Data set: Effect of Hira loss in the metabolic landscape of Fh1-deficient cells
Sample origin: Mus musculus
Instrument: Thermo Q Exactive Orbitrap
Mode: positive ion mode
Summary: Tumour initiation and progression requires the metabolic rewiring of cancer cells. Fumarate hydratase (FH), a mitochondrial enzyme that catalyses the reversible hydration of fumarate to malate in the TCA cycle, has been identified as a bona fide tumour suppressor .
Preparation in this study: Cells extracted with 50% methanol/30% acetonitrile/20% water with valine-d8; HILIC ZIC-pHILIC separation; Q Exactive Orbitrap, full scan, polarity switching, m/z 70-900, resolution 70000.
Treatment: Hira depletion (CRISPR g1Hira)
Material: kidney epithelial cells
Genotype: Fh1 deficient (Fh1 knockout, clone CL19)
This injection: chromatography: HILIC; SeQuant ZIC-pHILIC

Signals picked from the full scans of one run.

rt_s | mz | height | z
95 | 172.097 | 5.4e5 | -
95 | 154.086 | 4.9e5 | -
95 | 116.070 | 4.7e5 | -
95 | 125.090 | 4.6e5 | -
95 | 167.101 | 3.9e5 | -
95 | 186.112 | 3.8e5 | -
95 | 318.154 | 3.6e5 | -
95 | 144.065 | 3.5e5 | -
95 | 117.070 | 3.3e5 | -
95 | 144.085 | 2.6e5 | -
97 | 189.123 | 2.0e6 | -
97 | 194.117 | 1.8e6 | -
97 | 578.273 | 1.0e6 | -
97 | 260.160 | 1.0e6 | -
97 | 160.097 | 8.6e5 | -
97 | 184.090 | 8.2e5 | -
97 | 385.196 | 7.7e5 | -
97 | 410.184 | 6.0e5 | -
97 | 158.081 | 5.9e5 | -
97 | 521.216 | 3.7e5 | -
97 | 109.058 | 3.7e5 | -
97 | 447.690 | 3.6e5 | -
98 | 315.174 | 1.9e6 | -
98 | 246.170 | 1.2e6 | -
98 | 219.133 | 8.3e5 | -
98 | 330.155 | 6.5e5 | -
98 | 198.123 | 6.0e5 | -
98 | 280.121 | 5.8e5 | -
98 | 421.199 | 5.2e5 | -
98 | 554.732 | 4.9e5 | -
98 | 624.310 | 4.4e5 | 3
98 | 170.081 | 4.1e5 | -
98 | 524.215 | 4.0e5 | -
98 | 281.149 | 3.9e5 | -
98 | 532.719 | 3.8e5 | -
98 | 613.244 | 2.8e5 | -
99 | 290.268 | 1.2e6 | -
99 | 311.178 | 1.1e6 | -
99 | 615.260 | 6.1e5 | -
99 | 494.346 | 4.8e5 | -
99 | 439.210 | 3.4e5 | -
99 | 249.123 | 3.3e5 | -
99 | 176.092 | 3.1e5 | -
99 | 210.079 | 2.9e5 | -
100 | 370.354 | 2.2e6 | -
100 | 190.107 | 2.1e6 | -
100 | 148.042 | 1.2e6 | -
100 | 202.107 | 1.2e6 | -
100 | 151.096 | 6.7e5 | -
100 | 271.074 | 6.6e5 | -
100 | 157.097 | 6.1e5 | -
100 | 113.071 | 6.0e5 | -
100 | 142.086 | 5.4e5 | -
100 | 317.170 | 4.0e5 | -
100 | 176.037 | 3.8e5 | -
100 | 302.305 | 3.1e5 | -
100 | 172.110 | 2.8e5 | -
101 | 187.107 | 1.3e6 | -
101 | 212.108 | 1.1e6 | -
101 | 146.027 | 6.6e5 | -
101 | 141.113 | 6.0e5 | -
101 | 212.073 | 4.8e5 | -
101 | 324.091 | 3.9e5 | -
101 | 184.097 | 3.7e5 | -
101 | 84.064 | 3.6e5 | -
101 | 168.113 | 3.3e5 | -
101 | 246.144 | 3.2e5 | -
102 | 300.289 | 1.4e6 | 1
102 | 453.187 | 7.4e5 | -
102 | 215.139 | 6.3e5 | -
102 | 84.620 | 6.2e5 | -
102 | 205.037 | 4.9e5 | -
102 | 610.184 | 4.6e5 | -
102 | 732.584 | 4.1e5 | -
102 | 539.226 | 3.5e5 | -
102 | 87.510 | 3.3e5 | -
102 | 109.076 | 3.1e5 | -
103 | 213.094 | 2.0e6 | -
103 | 88.076 | 1.4e6 | -
103 | 148.042 | 9.3e5 | -
103 | 231.133 | 8.5e5 | -
103 | 128.070 | 5.0e5 | -
103 | 371.358 | 4.5e5 | -
103 | 610.539 | 2.6e5 | -
103 | 731.575 | 2.6e5 | -
103 | 193.095 | 2.6e5 | -
103 | 294.154 | 2.5e5 | -
103 | 175.108 | 2.5e5 | -
105 | 355.063 | 2.1e6 | 1
105 | 382.200 | 1.3e6 | -
105 | 86.060 | 1.0e6 | -
105 | 146.081 | 9.1e5 | -
105 | 298.096 | 8.2e5 | -
105 | 332.999 | 5.0e5 | -
105 | 291.101 | 4.5e5 | -
105 | 125.107 | 4.0e5 | -
105 | 161.092 | 3.5e5 | -
105 | 298.274 | 3.4e5 | -
105 | 756.586 | 2.6e5 | -
105 | 840.642 | 2.3e5 | -
106 | 409.174 | 5.6e5 | -
106 | 272.106 | 4.1e5 | -
106 | 139.050 | 4.1e5 | -
106 | 86.096 | 2.4e5 | -
107 | 274.094 | 1.1e6 | -
107 | 215.102 | 5.9e5 | -
107 | 130.123 | 5.6e5 | -
107 | 212.128 | 2.9e5 | -
107 | 180.159 | 2.3e5 | -
107 | 212.013 | 2.2e5 | -
107 | 145.097 | 2.2e5 | -
108 | 178.122 | 4.2e5 | -
109 | 118.122 | 1.1e6 | -
109 | 102.074 | 7.6e5 | -
109 | 120.065 | 6.5e5 | -
109 | 168.069 | 5.4e5 | -
109 | 447.159 | 3.9e5 | -
109 | 203.103 | 3.3e5 | -
109 | 227.139 | 3.3e5 | -
109 | 126.102 | 3.0e5 | -
109 | 188.092 | 2.5e5 | -
109 | 156.081 | 2.4e5 | -
109 | 221.138 | 2.3e5 | -
109 | 611.184 | 2.2e5 | -
110 | 315.158 | 2.4e6 | 1
110 | 257.153 | 2.2e6 | 1
110 | 656.251 | 1.8e6 | 1
110 | 79.021 | 1.7e6 | -
110 | 323.174 | 6.8e5 | -
110 | 461.138 | 4.6e5 | -
110 | 98.984 | 4.3e5 | -
110 | 132.065 | 3.7e5 | -
110 | 405.172 | 2.7e5 | -
110 | 216.066 | 2.5e5 | -
110 | 198.124 | 2.4e5 | -
110 | 685.202 | 2.2e5 | -
110 | 201.087 | 2.1e5 | -
110 | 253.179 | 2.1e5 | -
112 | 275.103 | 4.8e5 | -
112 | 171.076 | 4.6e5 | -
112 | 114.055 | 2.4e5 | -
112 | 816.641 | 2.2e5 | -
113 | 250.051 | 1.4e6 | -
113 | 218.138 | 1.4e6 | -
113 | 262.165 | 5.5e5 | -
113 | 212.112 | 5.4e5 | -
113 | 111.117 | 4.7e5 | -
113 | 270.148 | 3.7e5 | -
113 | 212.117 | 3.7e5 | -
113 | 550.708 | 3.4e5 | -
113 | 212.068 | 3.0e5 | -
113 | 263.081 | 2.9e5 | -
113 | 229.154 | 2.9e5 | -
113 | 212.075 | 2.9e5 | -
113 | 339.620 | 2.9e5 | -
113 | 115.095 | 2.8e5 | -
113 | 867.339 | 2.5e5 | -
113 | 212.175 | 2.2e5 | -
114 | 253.154 | 2.5e5 | -
114 | 427.154 | 2.5e5 | -
114 | 799.637 | 2.2e5 | -
115 | 327.381 | 6.0e5 | -
115 | 511.377 | 3.2e5 | -
115 | 445.666 | 2.4e5 | -
116 | 79.021 | 1.8e6 | -
116 | 88.076 | 1.3e6 | -
116 | 396.215 | 2.4e5 | -
116 | 376.059 | 2.3e5 | -
117 | 141.066 | 7.3e5 | -
119 | 102.128 | 1.1e6 | -
119 | 219.097 | 9.4e5 | -
119 | 157.170 | 6.1e5 | -
119 | 74.060 | 5.3e5 | -
119 | 215.070 | 4.7e5 | -
119 | 129.066 | 4.6e5 | -
119 | 115.123 | 4.0e5 | -
119 | 88.112 | 3.9e5 | -
119 | 96.064 | 2.9e5 | -
119 | 136.087 | 2.8e5 | -
119 | 135.101 | 2.1e5 | -
120 | 326.377 | 2.2e6 | -
123 | 332.331 | 4.6e5 | -
124 | 118.086 | 2.0e6 | -
124 | 140.011 | 3.4e5 | -
124 | 174.112 | 2.7e5 | -
124 | 208.133 | 2.5e5 | -
125 | 130.159 | 2.4e5 | -
125 | 275.258 | 2.3e5 | -
128 | 124.052 | 2.1e5 | -
128 | 101.060 | 2.1e5 | -
129 | 304.299 | 3.3e5 | -
131 | 167.093 | 3.3e5 | -
132 | 98.984 | 3.8e5 | -
137 | 136.112 | 1.2e6 | -
138 | 298.274 | 2.6e5 | -
142 | 332.185 | 5.2e5 | -
142 | 370.233 | 4.1e5 | -
142 | 353.207 | 3.9e5 | -
142 | 214.086 | 2.5e5 | -
143 | 276.196 | 5.8e5 | -
